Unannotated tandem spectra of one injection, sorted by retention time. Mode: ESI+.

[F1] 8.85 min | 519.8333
mz 133.0884 intens 61
mz 134.0902 intens 21
mz 144.0769 intens 60
mz 162.9898 intens 33
mz 166.0883 intens 41
mz 177.1106 intens 56
mz 188.1012 intens 30
mz 210.1163 intens 21
mz 221.1360 intens 24
mz 289.1599 intens 29
mz 333.1871 intens 46
mz 334.1888 intens 34
mz 375.2048 intens 26
mz 377.2173 intens 58
mz 419.2252 intens 22
mz 516.8301 intens 25
mz 517.3690 intens 125
mz 519.8328 intens 1000

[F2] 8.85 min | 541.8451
mz 133.0860 intens 70
mz 144.0744 intens 69
mz 177.1121 intens 87
mz 215.1264 intens 230
mz 283.2610 intens 450
mz 290.1623 intens 63
mz 419.2145 intens 63
mz 541.8469 intens 1000

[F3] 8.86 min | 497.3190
mz 133.0856 intens 45
mz 144.0770 intens 46
mz 166.0909 intens 33
mz 177.1122 intens 65
mz 188.1042 intens 14
mz 221.1353 intens 17
mz 287.1450 intens 10
mz 289.1596 intens 39
mz 333.1888 intens 47
mz 375.2032 intens 16
mz 377.2121 intens 25
mz 378.2131 intens 12
mz 413.2818 intens 11
mz 419.2275 intens 14
mz 421.2356 intens 19
mz 443.2990 intens 10
mz 463.2489 intens 11
mz 481.2662 intens 18
mz 494.3035 intens 32
mz 494.8073 intens 32
mz 497.3194 intens 1000

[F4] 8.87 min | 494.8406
mz 102.0670 intens 205
mz 133.0861 intens 1000
mz 144.0768 intens 448
mz 166.0885 intens 462
mz 175.0949 intens 166
mz 177.1112 intens 727
mz 178.1155 intens 153
mz 188.1044 intens 302
mz 199.0910 intens 273
mz 221.1373 intens 304
mz 232.1228 intens 142
mz 289.1607 intens 447
mz 331.1704 intens 200
mz 333.1857 intens 710
mz 375.1971 intens 195
mz 377.2134 intens 336
mz 378.2160 intens 130
mz 413.2831 intens 134
mz 419.2218 intens 222
mz 421.2412 intens 185
mz 482.2569 intens 164

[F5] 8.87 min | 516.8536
mz 133.0845 intens 1000
mz 144.0754 intens 957
mz 166.0889 intens 289
mz 177.1120 intens 684
mz 188.1014 intens 242
mz 289.1631 intens 591
mz 375.2024 intens 366

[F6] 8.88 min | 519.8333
mz 133.0849 intens 146
mz 166.0877 intens 88
mz 178.9834 intens 91
mz 333.1843 intens 92
mz 359.2057 intens 90
mz 361.2033 intens 68
mz 375.2119 intens 94
mz 377.2179 intens 75
mz 517.3695 intens 220
mz 519.8329 intens 1000

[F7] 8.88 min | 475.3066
mz 133.0856 intens 47
mz 144.0746 intens 26
mz 166.0881 intens 25
mz 177.1102 intens 49
mz 178.1122 intens 14
mz 188.1008 intens 34
mz 221.1353 intens 19
mz 289.1650 intens 13
mz 311.2926 intens 17
mz 331.1730 intens 15
mz 333.1875 intens 46
mz 375.1964 intens 38
mz 377.2173 intens 54
mz 413.2828 intens 19
mz 419.2256 intens 16
mz 437.2423 intens 15
mz 463.2523 intens 14
mz 472.2923 intens 34
mz 472.7947 intens 37
mz 473.3420 intens 100
mz 473.8007 intens 14
mz 475.3047 intens 1000

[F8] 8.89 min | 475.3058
mz 133.0855 intens 81
mz 144.0763 intens 35
mz 166.0911 intens 23
mz 177.1120 intens 56
mz 188.1038 intens 17
mz 199.0959 intens 14
mz 221.1371 intens 14
mz 251.0797 intens 16
mz 289.1611 intens 51
mz 290.1595 intens 12
mz 333.1879 intens 55
mz 357.2211 intens 16
mz 375.1984 intens 19
mz 377.2170 intens 29
mz 413.2762 intens 12
mz 419.2287 intens 18
mz 472.2960 intens 18
mz 472.7939 intens 35
mz 473.3413 intens 87
mz 475.3043 intens 1000

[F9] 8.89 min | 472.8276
mz 122.0602 intens 165
mz 124.0811 intens 174
mz 133.0858 intens 1000
mz 144.0755 intens 502
mz 166.0888 intens 266
mz 177.1121 intens 559
mz 221.1353 intens 176
mz 289.1590 intens 646
mz 331.1700 intens 217
mz 333.1879 intens 692
mz 335.2019 intens 180
mz 371.2404 intens 177
mz 375.1959 intens 177
mz 377.2144 intens 563
mz 378.2129 intens 176
mz 413.2892 intens 179
mz 419.2225 intens 249
mz 437.2383 intens 170
mz 457.2951 intens 162
mz 463.2578 intens 258
mz 464.2555 intens 246

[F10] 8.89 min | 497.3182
mz 133.0843 intens 63
mz 144.0745 intens 52
mz 166.0910 intens 34
mz 177.1130 intens 66
mz 375.1908 intens 25
mz 377.2128 intens 42
mz 419.2232 intens 29
mz 427.2076 intens 24
mz 479.2578 intens 25
mz 494.3138 intens 51
mz 494.8110 intens 31
mz 497.3179 intens 1000

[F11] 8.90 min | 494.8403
mz 102.0666 intens 335
mz 133.0851 intens 1000
mz 144.0778 intens 297
mz 166.0872 intens 723
mz 177.1117 intens 959
mz 188.1019 intens 268
mz 221.1406 intens 337
mz 289.1587 intens 280
mz 333.1823 intens 318
mz 377.2149 intens 352
mz 421.2379 intens 387
mz 481.2579 intens 256

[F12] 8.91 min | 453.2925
mz 133.0850 intens 99
mz 144.0766 intens 47
mz 166.0889 intens 31
mz 177.1109 intens 26
mz 289.1569 intens 45
mz 333.1827 intens 47
mz 377.2148 intens 31
mz 437.2390 intens 22
mz 450.2822 intens 22
mz 450.7898 intens 45
mz 451.2839 intens 29
mz 453.2912 intens 1000

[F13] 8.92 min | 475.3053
mz 133.0853 intens 65
mz 144.0771 intens 60
mz 166.0849 intens 27
mz 177.1101 intens 66
mz 289.1583 intens 35
mz 333.1874 intens 53
mz 375.2040 intens 24
mz 377.2138 intens 66
mz 450.2805 intens 25
mz 463.2470 intens 23
mz 472.2934 intens 27
mz 472.8002 intens 26
mz 473.3428 intens 94
mz 475.3040 intens 1000

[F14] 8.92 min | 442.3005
mz 133.0826 intens 296
mz 144.0815 intens 210
mz 177.1125 intens 338
mz 289.1663 intens 431
mz 309.2788 intens 1000
mz 310.2839 intens 239
mz 323.2976 intens 372
mz 333.1834 intens 291
mz 334.1905 intens 322
mz 377.2105 intens 315

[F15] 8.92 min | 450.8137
mz 133.0856 intens 1000
mz 134.0904 intens 262
mz 144.0765 intens 973
mz 177.1114 intens 828
mz 189.0405 intens 419
mz 221.1431 intens 482
mz 289.1611 intens 903
mz 333.1859 intens 295
mz 377.2126 intens 322
mz 393.2098 intens 390
mz 419.2155 intens 361
mz 421.2352 intens 242
mz 428.2716 intens 328
mz 437.2328 intens 366
mz 438.2391 intens 293

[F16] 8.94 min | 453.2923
mz 133.0849 intens 88
mz 144.0803 intens 42
mz 177.1124 intens 51
mz 189.0419 intens 35
mz 221.1389 intens 35
mz 377.2148 intens 50
mz 437.2397 intens 48
mz 450.2830 intens 116
mz 450.7878 intens 48
mz 453.2912 intens 1000

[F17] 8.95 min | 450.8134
mz 133.0853 intens 894
mz 144.0763 intens 858
mz 166.0865 intens 782
mz 177.1133 intens 1000
mz 289.1619 intens 599
mz 377.2186 intens 675
mz 428.2732 intens 569

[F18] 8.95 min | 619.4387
mz 619.4395 intens 1000

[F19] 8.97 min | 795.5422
mz 133.0847 intens 22
mz 795.5425 intens 1000

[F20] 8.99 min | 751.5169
mz 177.1077 intens 10
mz 751.5178 intens 1000

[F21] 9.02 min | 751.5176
mz 751.2394 intens 11
mz 751.5172 intens 1000

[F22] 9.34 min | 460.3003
mz 133.0871 intens 210
mz 144.0787 intens 153
mz 289.1626 intens 110
mz 333.1900 intens 102
mz 437.2356 intens 123
mz 457.2932 intens 125
mz 460.3015 intens 1000

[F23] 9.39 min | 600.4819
mz 125.0960 intens 35
mz 171.1024 intens 31
mz 215.1277 intens 678
mz 216.1307 intens 94
mz 217.1336 intens 48
mz 311.2931 intens 1000
mz 312.2959 intens 262
mz 313.3009 intens 40
mz 600.4808 intens 287

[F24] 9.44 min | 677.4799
mz 677.4808 intens 1000

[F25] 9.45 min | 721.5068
mz 721.5078 intens 1000

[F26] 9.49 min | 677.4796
mz 283.2650 intens 8
mz 677.4799 intens 1000

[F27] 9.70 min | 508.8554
mz 133.0864 intens 1000
mz 144.0757 intens 532
mz 155.1052 intens 267
mz 177.1102 intens 871
mz 221.1349 intens 799
mz 265.1672 intens 240
mz 289.1627 intens 522
mz 333.1871 intens 455
mz 334.1863 intens 473
mz 377.2096 intens 271
mz 463.2425 intens 274
mz 501.3420 intens 253

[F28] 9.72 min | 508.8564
mz 131.0700 intens 284
mz 133.0863 intens 1000
mz 144.0758 intens 618
mz 166.0897 intens 409
mz 177.1109 intens 740
mz 221.1349 intens 404
mz 375.2032 intens 250
mz 377.2104 intens 469
mz 419.2278 intens 418
mz 421.2341 intens 301
mz 471.3157 intens 276

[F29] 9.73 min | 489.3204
mz 133.0865 intens 85
mz 144.0762 intens 81
mz 166.0882 intens 35
mz 177.1084 intens 106
mz 188.1034 intens 45
mz 221.1436 intens 60
mz 333.1904 intens 49
mz 377.2117 intens 75
mz 421.2302 intens 47
mz 481.2558 intens 38
mz 486.8109 intens 34
mz 487.3549 intens 67
mz 489.3192 intens 1000

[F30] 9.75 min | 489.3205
mz 133.0867 intens 68
mz 144.0773 intens 77
mz 166.0891 intens 61
mz 177.1115 intens 122
mz 333.1907 intens 91
mz 377.2171 intens 78
mz 419.2197 intens 42
mz 421.2319 intens 98
mz 435.2122 intens 39
mz 437.2408 intens 72
mz 481.2573 intens 64
mz 489.3191 intens 1000

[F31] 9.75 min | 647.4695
mz 647.4688 intens 1000

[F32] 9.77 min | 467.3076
mz 133.0881 intens 97
mz 166.0853 intens 39
mz 177.1081 intens 44
mz 333.1930 intens 60
mz 377.2105 intens 38
mz 437.2355 intens 36
mz 467.3060 intens 1000

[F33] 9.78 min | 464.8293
mz 133.0854 intens 886
mz 144.0758 intens 996
mz 177.1118 intens 1000
mz 188.1036 intens 585
mz 437.2334 intens 625

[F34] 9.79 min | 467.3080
mz 289.1643 intens 125
mz 333.1833 intens 81
mz 377.2267 intens 143
mz 419.2261 intens 95
mz 467.3060 intens 1000

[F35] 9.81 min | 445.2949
mz 420.7769 intens 144
mz 437.2337 intens 144
mz 445.2931 intens 1000

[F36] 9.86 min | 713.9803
mz 133.0853 intens 1000
mz 144.0765 intens 742
mz 155.1741 intens 349
mz 161.1158 intens 162
mz 166.0877 intens 397
mz 177.1117 intens 564
mz 188.1002 intens 311
mz 221.1386 intens 317
mz 232.1295 intens 206
mz 289.1520 intens 209
mz 333.1898 intens 196
mz 377.2200 intens 206
mz 421.2425 intens 232

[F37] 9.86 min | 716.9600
mz 133.0832 intens 40
mz 144.0759 intens 79
mz 166.0880 intens 78
mz 177.1140 intens 103
mz 188.1015 intens 60
mz 210.1123 intens 57
mz 221.1328 intens 54
mz 377.2044 intens 43
mz 421.2467 intens 40
mz 716.9571 intens 1000

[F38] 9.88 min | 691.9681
mz 133.0847 intens 1000
mz 144.0748 intens 799
mz 146.0936 intens 156
mz 166.0899 intens 511
mz 177.1127 intens 688
mz 188.0998 intens 316
mz 210.1129 intens 145
mz 221.1343 intens 350
mz 222.1436 intens 183
mz 232.1288 intens 172
mz 333.1860 intens 323
mz 377.2089 intens 551
mz 378.2089 intens 174
mz 419.2300 intens 183
mz 421.2331 intens 222
mz 441.3193 intens 156
mz 455.3322 intens 148
mz 457.3104 intens 188
mz 657.3734 intens 222

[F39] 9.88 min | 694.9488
mz 144.0735 intens 106
mz 166.0892 intens 71
mz 177.1130 intens 113
mz 188.1014 intens 69
mz 232.1332 intens 31
mz 333.1857 intens 43
mz 377.2143 intens 58
mz 422.2343 intens 33
mz 691.4927 intens 446
mz 692.4965 intens 445
mz 694.9473 intens 1000

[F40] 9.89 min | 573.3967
mz 573.3959 intens 1000

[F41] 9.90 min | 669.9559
mz 117.0914 intens 148
mz 133.0851 intens 877
mz 144.0752 intens 519
mz 166.0905 intens 625
mz 177.1123 intens 1000
mz 188.1006 intens 344
mz 210.1157 intens 152
mz 221.1382 intens 319
mz 333.1889 intens 169
mz 375.2046 intens 151
mz 377.2090 intens 415
mz 419.2262 intens 239
mz 421.2420 intens 308
mz 457.3134 intens 159
mz 485.3416 intens 192

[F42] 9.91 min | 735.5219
mz 735.5223 intens 1000
mz 735.8915 intens 13

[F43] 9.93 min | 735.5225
mz 735.5206 intens 1000

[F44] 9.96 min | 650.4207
mz 647.4691 intens 1000
mz 648.4734 intens 726
mz 650.4188 intens 104

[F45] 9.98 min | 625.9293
mz 97.0985 intens 174
mz 117.0907 intens 179
mz 133.0864 intens 979
mz 134.0872 intens 251
mz 144.0771 intens 505
mz 166.0898 intens 394
mz 177.1108 intens 929
mz 188.1050 intens 386
mz 221.1394 intens 199
mz 283.2625 intens 1000
mz 284.2617 intens 262
mz 289.1663 intens 184
mz 333.1845 intens 260
mz 375.1976 intens 204
mz 377.2105 intens 408
mz 419.2194 intens 245
mz 421.2376 intens 240

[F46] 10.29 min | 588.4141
mz 527.3809 intens 145
mz 588.4170 intens 1000

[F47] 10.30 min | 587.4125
mz 585.3753 intens 61
mz 587.4127 intens 1000

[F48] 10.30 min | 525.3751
mz 523.3682 intens 51
mz 525.3729 intens 1000

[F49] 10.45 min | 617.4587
mz 617.4601 intens 1000
mz 617.8571 intens 16

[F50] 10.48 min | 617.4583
mz 617.4609 intens 1000

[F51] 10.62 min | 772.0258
mz 133.0861 intens 776
mz 134.0907 intens 387
mz 144.0744 intens 554
mz 155.0958 intens 307
mz 166.0891 intens 992
mz 177.1107 intens 1000
mz 188.1037 intens 482
mz 210.1152 intens 559
mz 232.1250 intens 508
mz 253.2827 intens 361
mz 254.1372 intens 291
mz 265.1649 intens 436
mz 333.1882 intens 276
mz 377.2107 intens 423
mz 421.2382 intens 289
mz 487.3320 intens 289
mz 772.0215 intens 428

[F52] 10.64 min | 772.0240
mz 133.0859 intens 1000
mz 144.0774 intens 372
mz 166.0891 intens 556
mz 177.1110 intens 724
mz 188.1010 intens 363
mz 210.1152 intens 224
mz 221.1415 intens 338
mz 333.1916 intens 282
mz 336.2585 intens 189
mz 377.2107 intens 316
mz 421.2444 intens 299
mz 507.2837 intens 187
mz 701.3915 intens 207

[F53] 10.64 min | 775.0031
mz 133.0845 intens 89
mz 144.0757 intens 41
mz 166.0888 intens 185
mz 177.1125 intens 72
mz 188.1033 intens 89
mz 210.1163 intens 62
mz 221.1399 intens 88
mz 377.2144 intens 60
mz 421.2358 intens 69
mz 458.3227 intens 50
mz 775.0033 intens 1000

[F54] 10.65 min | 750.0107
mz 117.0899 intens 137
mz 133.0854 intens 1000
mz 144.0771 intens 735
mz 155.1024 intens 173
mz 166.0889 intens 744
mz 177.1114 intens 947
mz 188.1021 intens 367
mz 199.0919 intens 115
mz 210.1151 intens 139
mz 221.1367 intens 429
mz 232.1300 intens 230
mz 254.1397 intens 157
mz 309.1898 intens 141
mz 314.2415 intens 126
mz 314.7459 intens 130
mz 333.1883 intens 212
mz 377.2132 intens 288
mz 421.2363 intens 387
mz 422.2429 intens 143
mz 501.3410 intens 137
mz 543.3778 intens 131
mz 750.0093 intens 174

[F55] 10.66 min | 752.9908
mz 133.0867 intens 94
mz 144.0768 intens 91
mz 166.0886 intens 91
mz 177.1122 intens 54
mz 188.1010 intens 73
mz 221.1360 intens 40
mz 377.2138 intens 66
mz 399.2613 intens 41
mz 421.2355 intens 43
mz 752.9890 intens 1000

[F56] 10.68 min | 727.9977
mz 122.0634 intens 120
mz 133.0855 intens 1000
mz 144.0762 intens 607
mz 146.0918 intens 173
mz 155.0959 intens 133
mz 166.0891 intens 611
mz 177.1106 intens 716
mz 178.1150 intens 142
mz 188.1021 intens 215
mz 210.1141 intens 126
mz 221.1359 intens 199
mz 232.1273 intens 220
mz 254.1411 intens 164
mz 265.1669 intens 165
mz 333.1888 intens 144
mz 349.1775 intens 157
mz 375.2029 intens 126
mz 377.2137 intens 376
mz 419.2215 intens 183
mz 421.2352 intens 308
mz 422.2321 intens 144
mz 569.3054 intens 178

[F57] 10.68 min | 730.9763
mz 133.0857 intens 109
mz 144.0763 intens 74
mz 166.0889 intens 58
mz 177.1091 intens 54
mz 188.1036 intens 50
mz 210.1173 intens 17
mz 221.1355 intens 23
mz 232.1287 intens 27
mz 334.1817 intens 17
mz 341.3432 intens 23
mz 375.1904 intens 17
mz 377.2173 intens 44
mz 378.2164 intens 19
mz 543.3701 intens 21
mz 658.3577 intens 17
mz 729.0081 intens 21
mz 730.9757 intens 1000

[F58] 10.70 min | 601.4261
mz 135.0438 intens 301
mz 136.0467 intens 78
mz 147.1120 intens 75
mz 161.0585 intens 82
mz 161.0956 intens 228
mz 162.0995 intens 55
mz 189.0544 intens 1000
mz 190.0589 intens 134
mz 281.1538 intens 62
mz 282.1565 intens 64
mz 321.1462 intens 300
mz 322.1469 intens 127
mz 598.4326 intens 55
mz 599.4415 intens 89
mz 601.4257 intens 595

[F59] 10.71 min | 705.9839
mz 102.0672 intens 98
mz 117.0894 intens 118
mz 124.0794 intens 156
mz 133.0854 intens 1000
mz 144.0755 intens 535
mz 166.0885 intens 489
mz 177.1113 intens 662
mz 178.1165 intens 88
mz 188.1024 intens 355
mz 210.1164 intens 85
mz 221.1387 intens 354
mz 265.1652 intens 83
mz 331.1697 intens 101
mz 333.1895 intens 95
mz 377.2137 intens 165
mz 421.2382 intens 152
mz 471.3336 intens 119
mz 507.2782 intens 96
mz 515.3566 intens 111
mz 543.3860 intens 99
mz 657.3641 intens 98
mz 683.3865 intens 89

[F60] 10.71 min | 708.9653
mz 117.0906 intens 15
mz 133.0858 intens 88
mz 144.0756 intens 89
mz 166.0885 intens 69
mz 177.1100 intens 65
mz 188.1031 intens 44
mz 221.1366 intens 25
mz 232.1268 intens 15
mz 254.1439 intens 18
mz 314.2355 intens 17
mz 333.1825 intens 34
mz 358.2706 intens 16
mz 377.2125 intens 50
mz 378.2218 intens 20
mz 421.2372 intens 23
mz 435.2239 intens 21
mz 513.3709 intens 16
mz 515.3506 intens 17
mz 657.3586 intens 21
mz 705.9669 intens 17
mz 706.9849 intens 17
mz 708.9631 intens 1000

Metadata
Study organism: Homo sapiens
MS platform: maXis
Sample: material: child mattress dust; health: asthma
Dataset: Mattress Dust
Tags: asthma
